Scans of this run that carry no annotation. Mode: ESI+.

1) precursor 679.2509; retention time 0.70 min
S [33-100%]: 337.1048, 365.1370
M [8-33%]: 338.1107, 366.1422

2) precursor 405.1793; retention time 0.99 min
S [33-100%]: 199.0639, 217.0740, 235.0846, 245.0703, 263.0792
M [8-33%]: 227.0593
W [0-8%]: 181.0526, 218.0797, 246.0715, 264.0851, 341.1679

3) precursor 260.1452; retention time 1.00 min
S [33-100%]: 171.0858, 180.0911, 217.0737
M [8-33%]: 118.0463, 125.0961, 127.0524, 144.0627, 151.0719, 162.0810, 199.0647, 235.0855
W [0-8%]: 107.0860, 109.0432, 143.1057, 159.0345, 173.0471, 181.0562, 191.0559, 218.0784

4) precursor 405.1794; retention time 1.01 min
S [33-100%]: 199.0638, 217.0741, 235.0840, 245.0696
M [8-33%]: 181.0499, 218.0783, 227.0600, 246.0722, 263.0785
W [0-8%]: 341.1634

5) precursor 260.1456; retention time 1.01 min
S [33-100%]: 171.0853, 180.0909, 217.0733
M [8-33%]: 118.0443, 125.0964, 127.0513, 141.0223, 144.0620, 151.0674, 162.0794, 199.0617, 235.0824
W [0-8%]: 107.0872, 109.0483, 135.0574, 143.1069, 145.0152, 160.0746, 173.0429, 181.0518, 197.0130, 215.0201

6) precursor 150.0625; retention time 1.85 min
S [33-100%]: 105.0360
M [8-33%]: 77.0395, 95.0500
W [0-8%]: 96.0552, 106.0391, 150.0654

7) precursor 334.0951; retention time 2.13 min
S [33-100%]: 149.0593
M [8-33%]: 105.0331, 150.0616
W [0-8%]: 215.0232

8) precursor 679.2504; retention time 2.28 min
S [33-100%]: 337.1033, 365.1346
M [8-33%]: 338.1047, 366.1372

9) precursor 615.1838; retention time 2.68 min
S [33-100%]: 337.1035
M [8-33%]: 301.0721, 338.1054
W [0-8%]: 302.0744

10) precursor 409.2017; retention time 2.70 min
S [33-100%]: 391.1922, 409.2012
M [8-33%]: 392.1909
W [0-8%]: 243.0529, 407.1834

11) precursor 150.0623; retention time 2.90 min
S [33-100%]: 105.0362
M [8-33%]: 77.0402, 95.0487, 106.0371
W [0-8%]: 78.0444

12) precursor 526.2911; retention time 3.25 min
S [33-100%]: 265.1405, 267.1551, 283.1526, 526.2914
M [8-33%]: 123.0428, 181.0498, 251.1283, 266.1443, 268.1601, 281.1344, 337.1052
W [0-8%]: 249.1102, 268.0767

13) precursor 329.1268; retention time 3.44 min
S [33-100%]: 149.0592
M [8-33%]: 105.0336, 229.0712, 247.0842, 301.1320
W [0-8%]: 150.0606, 151.0728, 203.0580, 283.1225

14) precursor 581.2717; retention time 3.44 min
S [33-100%]: 267.1559
M [8-33%]: 268.1588, 337.1051
W [0-8%]: 578.2284

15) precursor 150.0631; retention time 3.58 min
S [33-100%]: 105.0352
M [8-33%]: 95.0508
W [0-8%]: 77.0401, 106.0390

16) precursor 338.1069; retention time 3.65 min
S [33-100%]: 215.0256, 338.1067
M [8-33%]: 123.0776, 149.0726, 197.0166, 267.0554, 267.1509

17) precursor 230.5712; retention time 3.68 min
S [33-100%]: 105.0341, 149.0595, 197.0118, 215.0222
M [8-33%]: 95.0502, 106.0371, 150.0624, 160.9904, 179.0014, 216.0257
W [0-8%]: 77.0396, 163.0280, 198.0160

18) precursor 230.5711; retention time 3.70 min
S [33-100%]: 105.0342, 149.0595, 197.0117, 215.0222
M [8-33%]: 95.0494, 106.0374, 150.0634, 160.9910, 179.0015
W [0-8%]: 77.0398, 163.0273, 216.0255

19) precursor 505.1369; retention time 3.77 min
S [33-100%]: 215.0215, 267.0529, 285.0632, 295.0496, 313.0587
M [8-33%]: 179.0012, 181.0482, 197.0132, 233.0769, 249.0428, 286.0667, 296.0503, 314.0604
W [0-8%]: 160.9930, 216.0277, 233.0333, 268.0557, 293.1323, 293.1667, 295.1529, 317.0685, 502.2660

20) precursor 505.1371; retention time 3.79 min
S [33-100%]: 215.0225, 267.0540, 285.0629, 295.0480, 313.0598
M [8-33%]: 179.0002, 181.0452, 197.0116, 233.0758, 241.0368, 249.0446, 286.0676, 293.1318, 293.1723, 295.1530, 295.1848, 296.0537, 314.0594, 317.0677
W [0-8%]: 198.0152, 251.1622, 315.0804

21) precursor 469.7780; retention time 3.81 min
S [33-100%]: 89.0603, 133.0846, 149.0616, 233.0789, 261.1088, 263.1239
M [8-33%]: 102.0667, 105.0375, 144.0733, 146.0986, 177.1128, 251.0782, 251.1610, 259.0922, 262.1219, 267.0570, 285.0605, 467.2239, 467.2577

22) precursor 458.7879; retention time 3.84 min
S [33-100%]: 233.0778
M [8-33%]: 234.0814, 249.1453, 251.1606
W [0-8%]: 133.0869, 250.1505, 251.1276, 285.0640

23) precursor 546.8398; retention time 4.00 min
S [33-100%]: 337.1038
M [8-33%]: 233.0782, 338.1081

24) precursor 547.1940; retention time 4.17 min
S [33-100%]: 337.1044
M [8-33%]: 233.0780, 338.1065

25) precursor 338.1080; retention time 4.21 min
S [33-100%]: 247.0862, 338.1066
M [8-33%]: 105.0346, 107.0498, 149.0565, 179.0014, 215.0197, 285.0645

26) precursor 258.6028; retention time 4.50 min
S [33-100%]: 105.0341, 163.0754, 197.0115, 215.0224
M [8-33%]: 106.0369, 179.0013
W [0-8%]: 95.0495, 160.9905, 164.0789, 198.0166, 216.0271

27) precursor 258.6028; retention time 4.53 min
S [33-100%]: 105.0340, 163.0753, 197.0119, 215.0228
M [8-33%]: 106.0371, 160.9918, 179.0016
W [0-8%]: 95.0494, 164.0796, 216.0255

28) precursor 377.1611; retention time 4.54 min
S [33-100%]: 258.1009
M [8-33%]: 105.0338, 179.0011, 197.0117, 215.0231, 295.0855, 313.0957
W [0-8%]: 191.0600, 209.0691

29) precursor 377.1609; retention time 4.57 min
S [33-100%]: 197.0123, 215.0224, 258.1011
M [8-33%]: 105.0341, 160.9908, 179.0016, 191.0595, 197.0834, 209.0697, 295.0858, 313.0961
W [0-8%]: 206.0873, 216.0278, 259.1039, 296.0901, 314.0944

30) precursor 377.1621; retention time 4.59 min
S [33-100%]: 197.0121, 215.0228, 258.1011, 295.0855
M [8-33%]: 105.0341, 179.0014, 191.0596, 197.0831, 206.0882, 209.0681, 313.0954
W [0-8%]: 145.0691, 160.9913, 216.0256, 259.1034, 277.0742, 296.0874

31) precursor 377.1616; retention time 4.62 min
S [33-100%]: 215.0226, 258.1010, 295.0849
M [8-33%]: 105.0342, 179.0017, 191.0590, 197.0119, 197.0832, 206.0886, 209.0671, 313.0950
W [0-8%]: 145.0704, 160.9913, 216.0258, 233.0324, 255.0540, 259.1042, 277.0738, 296.0884

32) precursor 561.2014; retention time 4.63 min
S [33-100%]: 295.0855, 313.0956, 323.0808, 341.0905
M [8-33%]: 179.0009, 197.0120, 215.0221, 261.1100, 314.0992, 324.0839, 342.0919
W [0-8%]: 160.9903, 216.0260, 237.0431, 255.0541, 277.0751, 296.0876, 325.0815, 515.1984

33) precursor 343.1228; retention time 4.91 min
S [33-100%]: 105.0338, 156.0814, 163.0747, 343.1237
M [8-33%]: 123.0804, 124.0874, 141.0556, 154.0648, 155.0718, 157.0880, 188.0711, 204.0420, 277.1431
W [0-8%]: 158.0960, 186.0336

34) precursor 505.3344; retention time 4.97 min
S [33-100%]: 505.3363
M [8-33%]: 233.0782
W [0-8%]: 125.1008, 149.0575, 197.0140, 215.0255, 227.1321, 261.1097, 262.1168, 265.1035, 265.1417, 267.1567, 285.0605, 285.0995, 293.1728, 503.2755, 503.3034

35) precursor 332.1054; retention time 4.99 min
S [33-100%]: 149.0595
M [8-33%]: 105.0338, 140.0125, 150.0625, 177.0283

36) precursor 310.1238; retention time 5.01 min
S [33-100%]: 166.9563
M [8-33%]: 71.0148, 100.0226, 116.0167, 118.0326, 184.9668
W [0-8%]: 167.9599, 168.9503

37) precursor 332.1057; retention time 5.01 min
S [33-100%]: 149.0594
M [8-33%]: 105.0337, 140.0145, 150.0630
W [0-8%]: 177.0296

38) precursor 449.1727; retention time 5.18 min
S [33-100%]: 149.0602, 337.0266, 393.0875, 449.1767
M [8-33%]: 105.0332, 149.0222, 150.0590, 229.0708, 327.1379, 338.0245, 393.0521, 447.2606
W [0-8%]: 106.0353, 139.1058, 163.0172, 175.0093, 193.0837, 197.0129, 245.1424, 342.0964, 394.0952, 447.1630

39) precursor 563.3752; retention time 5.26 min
S [33-100%]: 563.3768
M [8-33%]: 353.0977
W [0-8%]: 125.0617, 159.1134, 227.1288, 233.0818, 275.0754, 285.0641, 321.1721, 337.1020, 351.1902, 353.2033, 354.1066, 369.1893, 371.2048, 561.3326

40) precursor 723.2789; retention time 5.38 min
S [33-100%]: 409.1629
M [8-33%]: 335.2181, 410.1662
W [0-8%]: 337.1054, 411.1693

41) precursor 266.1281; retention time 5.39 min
S [33-100%]: 219.0533, 237.0650
M [8-33%]: 89.0243, 110.9764, 114.0067, 126.9708, 128.9852, 131.0386, 140.0037, 144.9794, 146.9950, 149.0494, 162.9929, 165.0094, 167.0605, 172.9746, 183.0318, 190.9854, 201.0450, 208.9989, 223.0491, 247.0572

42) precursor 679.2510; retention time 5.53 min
S [33-100%]: 337.1040, 365.1371
M [8-33%]: 338.1071, 366.1392, 385.1876

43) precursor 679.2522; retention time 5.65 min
S [33-100%]: 337.1058, 365.1357
M [8-33%]: 338.1078, 366.1418
W [0-8%]: 366.1051, 367.1441

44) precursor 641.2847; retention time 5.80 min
S [33-100%]: 227.1279, 453.1800, 471.1888, 641.2874
M [8-33%]: 228.1321, 263.0813, 337.1078, 415.1701, 454.1877, 472.1906, 639.3339
W [0-8%]: 105.0318, 149.0588, 189.1130, 241.1384, 245.0723, 295.2281, 301.0922, 371.2156, 381.1376, 451.0896

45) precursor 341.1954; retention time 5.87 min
S [33-100%]: 105.0345, 163.0748, 341.1936
M [8-33%]: 285.1297
W [0-8%]: 178.9963

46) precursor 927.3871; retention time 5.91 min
S [33-100%]: 927.3851
M [8-33%]: 867.3627, 868.3701
W [0-8%]: 305.2083, 365.2115, 366.2195, 369.1978, 425.2361, 426.2400, 613.2958, 627.2792, 687.2947, 747.3136, 807.3359, 808.3353, 809.3469, 869.3733, 870.3965

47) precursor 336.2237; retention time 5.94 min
S [33-100%]: 105.0346, 149.0601, 197.0113, 215.0238
M [8-33%]: 150.0647, 151.0646, 160.9924, 179.0012, 267.0607, 285.0653
W [0-8%]: 247.0854, 294.2386, 334.0977

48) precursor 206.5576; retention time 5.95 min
S [33-100%]: 105.0355, 179.0032, 197.0131
M [8-33%]: 77.0395, 95.0508, 106.0405, 150.9845, 160.9897, 168.9949
W [0-8%]: 117.0009

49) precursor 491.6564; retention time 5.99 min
S [33-100%]: 149.0600, 334.0966
M [8-33%]: 105.0342, 215.0227, 335.0994, 371.0807, 389.0913, 475.1074
W [0-8%]: 150.0635, 197.0125, 267.0546, 285.0643, 476.1105

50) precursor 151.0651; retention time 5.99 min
S [33-100%]: 105.0358
M [8-33%]: 77.0400, 95.0500, 106.0386, 149.0598

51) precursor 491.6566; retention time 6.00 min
S [33-100%]: 149.0600, 334.0970
M [8-33%]: 105.0342, 215.0227, 285.0649, 335.1001, 371.0817, 475.1079
W [0-8%]: 150.0638, 197.0129, 267.0544, 389.0919, 476.1110

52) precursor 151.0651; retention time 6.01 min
S [33-100%]: 95.0501, 105.0361
M [8-33%]: 77.0400, 106.0389, 149.0602

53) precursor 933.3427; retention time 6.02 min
S [33-100%]: 619.2267, 620.2299
M [8-33%]: 469.0480, 621.2284, 637.2371

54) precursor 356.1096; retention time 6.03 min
S [33-100%]: 105.0341, 149.0601
M [8-33%]: 215.0233
W [0-8%]: 119.0492, 197.0126, 311.0769

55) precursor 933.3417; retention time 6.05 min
S [33-100%]: 619.2261, 620.2296
M [8-33%]: 621.2292, 637.2364
W [0-8%]: 373.2271, 469.0496, 669.3313

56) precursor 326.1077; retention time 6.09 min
S [33-100%]: 105.0342, 149.0595
M [8-33%]: 199.0476, 225.0602
W [0-8%]: 106.0397, 207.0495, 303.0703

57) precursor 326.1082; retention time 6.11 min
S [33-100%]: 105.0344, 149.0594
M [8-33%]: 199.0451, 225.0640
W [0-8%]: 150.0605, 181.0412, 200.0474

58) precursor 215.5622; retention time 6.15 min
S [33-100%]: 105.0353, 179.0032, 197.0122
M [8-33%]: 95.0501, 106.0412, 116.9997, 160.9907
W [0-8%]: 77.0397

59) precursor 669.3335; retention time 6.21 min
S [33-100%]: 337.1058, 373.2286
M [8-33%]: 338.1091, 355.2156, 371.2101, 374.2319, 391.2381, 669.3339
W [0-8%]: 233.0773, 353.0967, 392.2397

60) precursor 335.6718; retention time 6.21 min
S [33-100%]: 105.0345, 149.0600, 150.0639, 197.0132, 215.0231
M [8-33%]: 106.0373, 179.0029, 267.0569, 285.0657
W [0-8%]: 151.0667, 160.9921, 198.0180, 216.0270, 261.1027

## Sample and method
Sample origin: Homo sapiens
MS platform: maXis
Preparation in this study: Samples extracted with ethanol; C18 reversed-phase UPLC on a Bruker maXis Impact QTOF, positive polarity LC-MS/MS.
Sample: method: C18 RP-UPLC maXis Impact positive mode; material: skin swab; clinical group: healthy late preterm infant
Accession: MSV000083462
